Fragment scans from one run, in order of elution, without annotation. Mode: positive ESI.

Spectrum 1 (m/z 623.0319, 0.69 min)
	623.0313:100
	540.0034:81
	477.9848:31
	558.0151:28
	393.9636:18
	475.9895:18
	455.9822:15
	415.9651:11
	413.9699:11
	331.9437:9
	541.0068:9
	351.9511:8
	353.9456:5
	289.9304:5
	457.9760:5
	373.9560:4
	395.9592:4
	290.9143:4

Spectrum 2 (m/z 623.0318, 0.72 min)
	623.0313:100
	540.0034:81
	477.9848:32
	558.0150:26
	475.9889:18
	393.9629:17
	455.9821:15
	415.9659:11
	413.9696:10
	331.9426:10
	541.0061:9
	351.9499:7
	289.9314:5
	457.9786:5
	353.9470:4
	373.9557:4

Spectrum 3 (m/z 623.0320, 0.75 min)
	623.0317:100
	540.0043:83
	477.9853:32
	558.0146:25
	475.9897:17
	393.9633:17
	455.9817:16
	413.9707:11
	415.9662:10
	541.0073:9
	331.9435:8
	351.9510:7
	289.9302:5
	457.9782:5
	353.9475:4
	269.9226:4
	290.9149:3

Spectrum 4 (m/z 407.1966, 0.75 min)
	407.1966:100
	405.1819:48
	389.1861:16
	391.1971:6
	375.1717:5
	163.0502:5
	305.1264:5
	359.1737:5
	349.1515:4
	359.2100:4
	347.1357:4
	361.1888:4
	279.1056:4
	390.1910:4
	347.1735:4
	235.0750:4
	387.1684:4
	277.1254:3
	193.0656:3
	247.1118:3
	281.1223:3
	363.1714:3
	345.1585:3
	261.1316:3
	333.1521:3
	119.0566:3
	207.0782:3
	267.1064:3
	249.0945:3
	135.0547:3
	223.0750:3
	189.0698:3
	377.1873:3
	205.0642:3
	265.1251:3
	177.1065:2

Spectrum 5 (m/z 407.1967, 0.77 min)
	407.1975:100
	405.1794:52
	359.2095:14
	389.1834:13
	391.2041:8
	377.1834:7
	163.0498:7
	363.1706:6
	305.1213:6
	207.0783:5
	263.1105:5
	347.1737:5
	387.1667:5
	249.0965:5
	177.0698:5
	247.0769:4
	375.1688:4
	361.1879:4
	235.1132:4
	279.1032:4
	349.1519:4
	390.1920:3
	223.0766:3
	360.2113:3
	235.0759:3
	175.0058:3
	289.1261:3
	333.1584:3
	119.0587:3
	307.1368:3
	145.0747:3
	277.1314:3
	347.1378:3
	265.0905:3
	275.1115:3
	149.0707:3

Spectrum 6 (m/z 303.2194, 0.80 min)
	145.0753:100
	163.0887:73
	119.0574:69
	159.0930:68
	107.0553:66
	105.0404:65
	131.0588:65
	133.0748:64
	93.0378:62
	147.0903:61
	175.0891:58
	157.0784:50
	121.0744:49
	135.0896:49
	109.0714:47
	143.0596:45
	171.0928:45
	187.1264:45
	199.1284:45
	109.0347:43
	173.1091:41
	183.0946:35
	95.0540:34
	81.0368:34
	169.0784:33
	161.0737:32
	121.0353:32
	123.0531:31
	144.0669:30
	149.0707:30
	95.0176:28
	303.2179:27
	185.1094:27
	151.0890:27
	91.0206:25
	177.1040:25

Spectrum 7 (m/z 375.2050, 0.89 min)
	375.2052:100
	373.1879:31
	333.1562:10
	247.1144:7
	137.0695:6
	245.1004:6
	221.0988:6
	163.0514:6
	357.1929:5
	173.1116:5
	173.0722:5
	159.0923:5
	149.0704:5
	203.0840:5
	358.2035:5
	123.0526:5
	359.1771:4
	203.0413:4
	317.0886:4
	205.0649:4
	235.1124:4
	119.0543:4
	227.0395:4
	109.0703:4
	121.0368:4
	130.9734:4
	273.0962:4
	147.0901:3
	161.0727:3
	177.0664:3
	179.0816:3
	189.0684:3
	361.1965:3
	191.1192:3
	122.0436:3
	289.1235:3

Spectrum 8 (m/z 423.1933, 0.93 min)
	423.1931:100
	421.1755:71
	389.1834:35
	391.1999:28
	375.2019:26
	391.1645:19
	405.1795:17
	261.1266:17
	343.1815:13
	377.1808:13
	249.0942:12
	207.0801:10
	121.0335:10
	376.2151:10
	189.0715:10
	123.0524:10
	363.1637:10
	307.1380:10
	407.1955:9
	321.1188:9
	406.1888:9
	295.1071:9
	95.0163:9
	361.1862:9
	267.0702:9
	403.1686:9
	221.0680:9
	139.0119:9
	207.0444:8
	239.0729:8
	167.0451:8
	152.0588:8
	209.0598:8
	347.1742:8
	237.0905:8
	315.1470:8

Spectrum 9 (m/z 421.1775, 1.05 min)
	421.1767:100
	419.1977:60
	389.1817:34
	419.1602:34
	405.1815:27
	375.2038:24
	361.1935:16
	189.0698:14
	373.1947:14
	375.1671:14
	391.1635:14
	135.0526:13
	349.1505:13
	79.0189:12
	363.1684:12
	363.1331:12
	177.0676:11
	361.1523:11
	163.0475:11
	403.2029:11
	191.0836:10
	345.1545:10
	137.0703:10
	291.1065:10
	249.0907:10
	149.0299:10
	207.0845:10
	179.0460:10
	137.0327:10
	401.1801:10
	401.1444:10
	265.1220:10
	303.1072:10
	231.0850:9
	376.2053:9
	147.0557:9

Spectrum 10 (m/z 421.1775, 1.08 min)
	421.1758:100
	419.1945:40
	389.1836:26
	419.1598:24
	123.0517:22
	375.2027:21
	373.1945:16
	363.1714:15
	179.0475:15
	333.1553:14
	405.1829:14
	321.1163:14
	263.1108:13
	391.1931:13
	387.1707:13
	373.1469:12
	148.9887:12
	193.0661:12
	361.1853:12
	391.1616:11
	403.1624:11
	249.0939:11
	221.0616:11
	161.0691:11
	279.1077:10
	359.2154:10
	261.1325:10
	355.1761:10
	377.2304:10
	361.1613:10
	323.1360:10
	343.1794:10
	163.0479:10
	189.0665:10
	257.0557:10
	235.0731:9

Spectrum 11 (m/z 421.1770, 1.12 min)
	421.1763:100
	419.1993:55
	389.1837:46
	419.1605:43
	375.2071:34
	281.1226:21
	361.1864:20
	363.1697:20
	373.1893:20
	405.1787:19
	391.1647:17
	401.1832:17
	107.0531:15
	403.1610:15
	377.1832:14
	109.0341:14
	263.1095:14
	345.1627:13
	359.1701:13
	361.1513:13
	387.1692:13
	261.0976:12
	177.0654:12
	245.1014:12
	227.0461:11
	265.1272:11
	135.0555:11
	387.1325:11
	247.1128:11
	269.0963:11
	305.1281:11
	247.0809:10
	362.1892:10
	390.1851:10
	235.0823:10
	105.0388:9

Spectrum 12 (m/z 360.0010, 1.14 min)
	358.1994:100
	137.0681:93
	131.0583:92
	147.0576:84
	357.1944:75
	189.0681:65
	145.0755:64
	343.1755:64
	343.1399:58
	301.1992:57
	157.0792:56
	173.1149:51
	159.0102:48
	235.0784:47
	319.1225:46
	271.1218:45
	219.0812:44
	147.0948:42
	217.1027:41
	207.0811:41
	91.0227:40
	123.0521:40
	161.0717:40
	149.0664:38
	203.0879:38
	135.0902:38
	121.0729:37
	203.1171:37
	315.1798:37
	206.9075:36
	317.1612:36
	165.0729:36
	151.0484:34
	317.1228:33
	135.0160:33
	153.0334:33

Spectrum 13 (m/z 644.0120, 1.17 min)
	289.1270:100
	377.1829:19
	325.2046:19
	290.1313:19
	327.2174:18
	375.2056:15
	644.0150:11
	163.0487:11
	375.1691:10
	341.1988:9
	379.1956:9
	328.2202:9
	339.1770:9
	389.1842:8
	361.1891:7
	602.0316:7
	305.1224:6
	307.1398:6
	376.2117:5
	373.1808:5
	149.0331:5
	378.2242:5
	275.1184:5
	391.2061:5
	622.0270:5
	377.1444:5
	331.1393:5
	419.1978:5
	305.1587:4
	339.0727:4
	321.1192:4
	405.1756:4

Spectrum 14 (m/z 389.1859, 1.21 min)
	389.1858:100
	331.1387:17
	387.1698:15
	371.1721:9
	373.1923:8
	263.1115:5
	247.1138:5
	275.1104:5
	289.1246:4
	161.0694:4
	333.1632:4
	177.1074:4
	149.0696:4
	233.0973:4
	107.0534:4
	193.0621:3
	150.0361:3
	147.0917:3
	265.1000:3
	241.0632:3
	261.0931:3
	345.1564:3
	345.1939:3
	347.1781:3
	163.0517:3
	207.0800:3
	303.1400:3
	173.0747:3
	189.0678:3
	221.0606:3
	183.0087:3
	269.0598:3
	341.1617:3
	123.0521:3
	137.0683:3
	329.1588:3

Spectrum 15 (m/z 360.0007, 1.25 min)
	343.1771:100
	261.1321:76
	357.1895:74
	151.0507:62
	129.0402:60
	358.1982:60
	137.0683:60
	157.0767:58
	171.0608:57
	135.0546:52
	105.0402:46
	121.0737:45
	199.1311:44
	99.0108:42
	179.0407:42
	229.1031:42
	133.0741:40
	177.0673:40
	167.0811:39
	315.1434:38
	345.1628:38
	211.1264:38
	147.0565:38
	158.0292:36
	201.1048:35
	159.0974:34
	191.0816:34
	343.1478:33
	165.0675:33
	182.0811:32
	123.0517:30
	297.1338:29
	145.0431:29
	171.0940:29
	233.0541:29
	149.1076:28

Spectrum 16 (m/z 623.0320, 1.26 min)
	623.0311:100
	540.0038:84
	477.9853:30
	558.0152:28
	393.9630:20
	475.9892:19
	455.9827:17
	413.9698:13
	415.9658:12
	541.0075:10
	331.9430:9
	351.9496:8
	457.9782:6
	289.9304:6
	333.9391:4
	287.9335:4
	353.9458:4
	395.9593:4
	559.0197:4

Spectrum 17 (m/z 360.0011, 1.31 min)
	261.1291:100
	247.1139:71
	262.1393:62
	151.0494:57
	177.0698:54
	357.1947:53
	203.0865:51
	173.0742:49
	358.1985:47
	133.0715:47
	183.0943:46
	159.0934:45
	109.0340:43
	109.0711:41
	143.0606:41
	107.0565:39
	105.0394:38
	137.0733:36
	187.0907:33
	169.0874:33
	301.2056:32
	152.0571:32
	307.1072:30
	135.0905:30
	243.1167:30
	211.1315:29
	358.1631:29
	341.1974:29
	163.0871:29
	145.0769:28
	233.0988:28
	119.0583:27
	111.0512:26
	343.1710:25
	149.0728:24
	165.0635:24

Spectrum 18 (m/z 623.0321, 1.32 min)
	623.0314:100
	540.0039:82
	477.9847:31
	558.0152:26
	393.9631:18
	475.9886:18
	455.9828:15
	413.9698:11
	331.9428:10
	415.9657:10
	541.0059:9
	351.9507:8
	289.9296:6
	457.9772:5
	269.9218:4
	333.9386:4
	373.9548:4
	291.9267:4

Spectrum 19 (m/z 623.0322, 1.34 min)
	623.0318:100
	540.0037:86
	477.9851:33
	558.0151:27
	475.9897:21
	393.9632:21
	455.9826:17
	413.9700:13
	415.9665:13
	331.9429:10
	541.0068:10
	351.9505:7
	457.9782:5
	289.9303:5
	373.9549:5
	125.9643:4
	290.9151:4
	291.9259:4
	478.9794:4
	333.9389:4
	269.9227:4
	353.9451:4

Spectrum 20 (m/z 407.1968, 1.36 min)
	407.1952:100
	405.1820:79
	389.1863:14
	375.1714:12
	373.1867:10
	163.0512:9
	307.1412:8
	305.1270:8
	361.1861:8
	233.0587:8
	233.0984:8
	387.1711:7
	331.1396:7
	263.1129:7
	359.1698:7
	165.0678:7
	221.0983:6
	331.1697:6
	137.0693:6
	289.1273:6
	167.0440:6
	291.1095:6
	121.0729:6
	391.2069:6
	249.0913:6
	105.0393:6
	135.0183:6
	243.1223:5
	107.0565:5
	349.1862:5
	191.0478:5
	251.1115:5
	133.0748:5
	347.1753:5
	205.0638:5
	293.1225:5

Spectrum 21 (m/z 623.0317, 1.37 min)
	623.0315:100
	540.0037:84
	477.9848:32
	558.0154:28
	475.9894:22
	393.9640:20
	455.9828:17
	413.9698:13
	415.9666:12
	331.9432:11
	541.0062:10
	351.9503:9
	457.9778:6
	289.9301:6
	395.9581:5
	353.9471:4
	478.9839:4
	290.9150:4
	269.9225:4
	125.9638:4
	373.9565:4

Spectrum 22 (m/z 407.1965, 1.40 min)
	407.1964:100
	405.1811:45
	405.2142:17
	375.1710:15
	389.1881:12
	133.0750:11
	137.0688:11
	207.0807:10
	387.1704:9
	251.1099:8
	191.0864:7
	347.1360:7
	361.1895:7
	177.0656:7
	193.0593:7
	373.1607:7
	205.0649:7
	105.0398:7
	361.1477:7
	333.1592:6
	163.0486:6
	247.1163:6
	391.1974:6
	131.0591:6
	159.0959:6
	287.1151:6
	363.1645:6
	135.0501:6
	307.1392:6
	321.1558:6
	331.1393:6
	289.1263:5
	137.0292:5
	223.0780:5
	363.1971:5
	175.0504:5

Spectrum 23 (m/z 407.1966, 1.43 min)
	407.1966:100
	405.1815:65
	405.2169:27
	389.1842:15
	361.1885:14
	375.1721:12
	373.1571:10
	251.1083:10
	347.1694:10
	219.0821:9
	307.1391:9
	347.1370:9
	119.0556:9
	193.0638:8
	265.1274:8
	175.0499:8
	137.0696:8
	223.0749:8
	205.0665:7
	279.1032:7
	163.0516:7
	305.1237:7
	233.0969:7
	263.1114:7
	155.0616:7
	177.0668:7
	390.1859:7
	223.0398:6
	349.1552:6
	235.1121:6
	291.1053:6
	247.0739:6
	187.0550:6
	191.0857:6
	291.1423:6
	387.1683:6

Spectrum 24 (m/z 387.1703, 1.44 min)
	387.1688:100
	263.1116:41
	331.1393:34
	371.1723:29
	105.0391:28
	343.1760:23
	373.1959:19
	135.0900:18
	163.0874:17
	189.0727:17
	133.0749:17
	119.0551:17
	205.0671:16
	305.1249:16
	261.0945:15
	385.1846:15
	157.0748:14
	341.1660:14
	91.0221:14
	287.1145:14
	329.1221:14
	107.0548:13
	267.0744:13
	121.0723:13
	124.9624:12
	137.0665:12
	117.0396:12
	161.0736:12
	219.0817:12
	231.0807:12
	369.1248:12
	237.0695:12
	185.1135:11
	145.0741:11
	325.1681:11
	120.0576:11

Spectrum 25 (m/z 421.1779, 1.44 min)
	421.1785:100
	419.1964:64
	387.1697:41
	375.2066:36
	373.1912:33
	389.1858:30
	359.2093:29
	377.1829:25
	263.1099:24
	375.1685:23
	363.1711:19
	267.1068:18
	378.2211:16
	147.0518:16
	223.0749:16
	289.1248:16
	390.1970:15
	315.1444:15
	361.1910:15
	307.1042:14
	179.0463:14
	153.0655:13
	279.1079:13
	148.9967:13
	247.0719:13
	331.2104:13
	405.1841:12
	221.0593:12
	95.0541:12
	205.0307:12
	219.0862:12
	209.0533:12
	303.1410:11
	365.1434:11
	175.0522:11
	339.1388:11

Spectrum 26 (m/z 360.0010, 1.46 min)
	315.1838:100
	358.1992:96
	153.0688:79
	119.0572:73
	317.1620:73
	137.0688:72
	133.0742:69
	149.0691:69
	301.2088:69
	343.1802:69
	315.1519:65
	191.0889:62
	169.0820:61
	151.0506:60
	107.0562:52
	217.1019:51
	357.1606:51
	189.0735:49
	157.0759:48
	165.0677:47
	358.1620:47
	341.1745:46
	357.1924:45
	263.1082:45
	289.1284:45
	93.0350:43
	149.0341:43
	163.0524:42
	255.1924:42
	121.0746:42
	199.0957:42
	195.0776:42
	151.0916:41
	201.1133:41
	323.1834:39
	147.0898:37

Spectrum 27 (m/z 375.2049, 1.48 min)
	375.2062:100
	277.1278:67
	373.1893:41
	319.1402:19
	247.1122:14
	317.1595:12
	357.1918:7
	221.1030:6
	278.1306:6
	243.1205:6
	159.0923:6
	157.0778:5
	357.1596:5
	345.1558:4
	109.0352:4
	287.1176:4
	199.1260:4
	195.0757:4
	199.0464:4
	248.1120:4
	275.1496:4
	191.0871:3
	221.0618:3
	343.1346:3
	131.0596:3
	145.0761:3
	171.0976:3
	149.0717:3
	166.0695:3
	105.0376:3
	335.1669:3
	165.0655:3
	313.1642:3
	177.0659:3
	189.0690:3
	318.1644:3

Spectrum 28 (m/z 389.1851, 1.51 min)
	389.1864:100
	387.1705:22
	263.1119:12
	371.1736:9
	373.1896:9
	359.1780:9
	347.1721:7
	345.1961:7
	331.1411:7
	163.0487:7
	287.1100:6
	207.0796:5
	219.0809:5
	343.1743:5
	261.0953:5
	135.0538:5
	83.0152:4
	247.1157:4
	179.0475:4
	291.1453:4
	137.0727:4
	191.0815:4
	177.0660:4
	291.1037:4
	189.0677:4
	205.0627:4
	151.0508:4
	329.1646:3
	135.0894:3
	165.0660:3
	150.9621:3
	175.0884:3
	303.1329:3
	164.0550:3
	231.0865:3
	185.0231:3

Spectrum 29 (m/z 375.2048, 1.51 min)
	375.2056:100
	277.1272:49
	373.1923:31
	317.1601:15
	357.1975:13
	247.1149:10
	373.1569:8
	189.0681:7
	91.0235:6
	299.1471:6
	319.1425:6
	203.0864:5
	159.0935:4
	177.0680:4
	157.0773:4
	137.0298:4
	288.1158:4
	214.1521:4
	175.0890:4
	105.0399:4
	275.1097:3
	345.1225:3
	168.9913:3
	359.1719:3
	111.0488:3
	129.0399:3
	165.0682:3
	233.0970:3
	207.0808:3
	329.1598:3
	281.0836:3
	243.1204:3
	231.1177:3
	233.0692:3
	153.0672:3
	133.0735:3

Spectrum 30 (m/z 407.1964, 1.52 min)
	407.1957:100
	405.1795:63
	405.2135:28
	389.1852:22
	375.1719:13
	387.1668:12
	391.2001:12
	387.2065:12
	207.0820:11
	265.0948:11
	265.1248:10
	223.0773:10
	305.1252:10
	251.1112:9
	359.1787:8
	207.0465:8
	291.1389:8
	361.1810:7
	137.0688:7
	373.1937:7
	151.0489:7
	175.0880:6
	173.1131:6
	347.1743:6
	287.1486:6
	235.0754:6
	161.0339:6
	347.1375:5
	279.1001:5
	189.0688:5
	109.0349:5
	147.0930:5
	201.1080:5
	185.1156:5
	219.0835:5
	404.1676:5

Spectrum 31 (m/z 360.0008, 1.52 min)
	171.0927:100
	343.1742:94
	357.1908:92
	177.0711:83
	133.0755:74
	137.0670:73
	161.0756:72
	171.0585:71
	151.0481:68
	345.1597:64
	207.0532:62
	315.1890:61
	358.1939:59
	158.0832:58
	251.0424:58
	145.0378:56
	81.0369:56
	283.2009:54
	79.0197:53
	183.1004:53
	287.1042:52
	149.0707:52
	161.0359:51
	175.0879:51
	215.0449:51
	331.1831:51
	111.0495:49
	317.1586:48
	109.0333:47
	95.0194:47
	189.0677:46
	163.0920:45
	299.1922:45
	151.0882:44
	143.0649:44
	191.1167:44

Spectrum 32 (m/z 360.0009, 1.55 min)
	275.1106:100
	357.1915:98
	358.1942:90
	145.0766:68
	149.0690:67
	147.0906:65
	137.0696:60
	341.1671:58
	173.0727:58
	165.0665:57
	199.0885:57
	119.0582:51
	263.1073:50
	245.1338:49
	191.0846:49
	159.0899:48
	183.0952:48
	203.1234:48
	149.0347:47
	209.0649:45
	203.0509:43
	176.0568:42
	343.1453:42
	111.0493:41
	317.1632:40
	239.1209:39
	159.0554:38
	234.0685:38
	177.0629:37
	271.1133:37
	347.8359:37
	145.0349:36
	221.0648:36
	109.0345:36
	184.9936:35
	241.1452:35

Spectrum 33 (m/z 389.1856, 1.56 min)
	389.1851:100
	387.1683:15
	371.1764:11
	373.1903:9
	347.1712:7
	387.2058:6
	263.1096:6
	357.1591:6
	207.0790:6
	163.0475:6
	345.1920:5
	205.0653:5
	219.0786:5
	135.0942:5
	137.0693:5
	147.0903:4
	95.0530:4
	233.0990:4
	275.1107:4
	303.1386:4
	291.1067:4
	343.1812:4
	109.0703:4
	84.9271:4
	153.0641:3
	149.0354:3
	105.0384:3
	247.1237:3
	221.0590:3
	247.0783:3
	135.0538:3
	142.0539:3
	175.0506:3
	243.0772:3
	249.0948:3
	109.0303:3

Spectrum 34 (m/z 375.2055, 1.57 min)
	277.1272:100
	375.2051:97
	373.1899:39
	317.1595:27
	319.1408:19
	357.1914:11
	247.1132:11
	278.1356:9
	299.1486:7
	320.1408:7
	333.1555:6
	147.0553:6
	165.0681:6
	163.0539:5
	189.1066:5
	191.0468:5
	318.1616:5
	185.1141:5
	187.0889:4
	359.1746:4
	81.0353:4
	355.1796:4

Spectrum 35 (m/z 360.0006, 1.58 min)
	341.1648:100
	119.0572:91
	145.0732:55
	317.1591:54
	159.0562:53
	357.2117:50
	171.0967:48
	358.1930:47
	197.1138:46
	343.1491:45
	123.0532:42
	203.0844:40
	159.0915:39
	189.1035:39
	164.0600:38
	133.0732:37
	91.0235:36
	243.1170:35
	81.0362:34
	152.0522:34
	147.0595:33
	163.0910:31
	189.0822:31
	144.0569:30
	107.0550:30
	235.1270:30
	131.0585:29
	149.0711:29
	141.0311:29
	175.0532:28
	175.0888:28
	122.0043:28
	121.0363:27
	187.1218:27
	339.1001:27
	135.0547:26

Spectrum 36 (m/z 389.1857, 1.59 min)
	389.1844:100
	387.1681:20
	373.1926:11
	263.1101:7
	347.1726:7
	105.0392:5
	371.1748:5
	359.1707:5
	137.0695:4
	163.0507:4
	331.1435:4
	213.0239:3
	207.0815:3
	177.0660:3
	122.0057:3
	203.0864:3
	275.1140:3
	373.1558:3
	93.0379:3
	333.1580:3
	175.0499:2
	137.0323:2
	315.1438:2
	155.0613:2
	247.0748:2
	233.1020:2
	357.1905:2
	329.1960:2
	261.0974:2
	205.0636:2
	372.1766:2
	149.0289:2
	235.1163:2
	273.1349:2
	159.0926:2
	135.0875:2

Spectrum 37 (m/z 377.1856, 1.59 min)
	277.1266:100
	375.2055:58
	377.1867:45
	375.1695:23
	319.1401:17
	278.1316:13
	339.1869:8
	247.1146:8
	157.0772:6
	333.1535:5
	145.0747:5
	131.0593:5
	233.0989:5
	143.0599:5
	357.1915:4
	105.0391:4
	317.1621:4

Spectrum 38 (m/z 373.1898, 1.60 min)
	373.1899:100
	277.1271:26
	247.1157:15
	371.1761:13
	247.9173:10
	357.1942:8
	167.0864:7
	157.0778:6
	353.1704:6
	313.9337:6
	177.0666:6
	261.1295:5
	243.9204:5
	329.1572:5
	345.1943:5
	234.0620:5
	147.0582:5
	225.0574:5
	161.0740:5
	183.0949:5
	58.9228:5
	163.0490:5
	327.9933:5
	255.0843:5
	317.1570:4

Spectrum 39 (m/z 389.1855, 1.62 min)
	389.1847:100
	387.1704:26
	373.1934:12
	371.1773:10
	347.1704:8
	315.1452:8
	289.1289:7
	245.0981:6
	329.1612:5
	345.1568:5
	163.0496:5
	331.1430:4
	261.0937:4
	372.1819:4
	341.1597:4
	165.0663:4
	121.0728:4
	179.0470:4
	303.1443:3
	191.0815:3
	205.0667:3
	247.0839:3
	249.0955:3
	233.1040:3
	105.0409:3
	263.1086:3
	348.1723:3
	359.1809:3
	277.1266:3
	291.1444:3
	343.1807:3
	229.0642:3
	287.1128:3
	145.0738:3
	179.0225:3
	142.9754:3

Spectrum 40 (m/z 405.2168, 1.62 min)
	359.2095:100
	403.1648:17
	360.2151:16
	247.1139:13
	387.1706:11
	389.1865:9
	159.0941:9
	361.1877:8
	373.1933:8
	403.2051:8
	375.1669:8
	165.0682:8
	347.1718:8
	333.1529:7
	319.1392:7
	373.1546:7
	207.0417:6
	361.2249:6
	130.9748:6
	193.0630:6
	341.1986:6
	331.1382:6
	307.1402:6
	261.0889:6
	279.1115:6
	163.0874:6
	357.1495:5
	371.1747:5
	239.1237:5
	191.0471:5
	221.0967:5
	345.1543:5
	206.0734:5
	343.1764:5
	359.1662:5
	245.0963:5

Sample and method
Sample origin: Sarcophyton glaucum
Mass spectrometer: maXis
Method: C18 reverse phase, ESI positive, maXis
Setting: marine, 5-30 m depth
Extract: dichloromethane-methanol (1:1)
Material: soft coral, dried
Data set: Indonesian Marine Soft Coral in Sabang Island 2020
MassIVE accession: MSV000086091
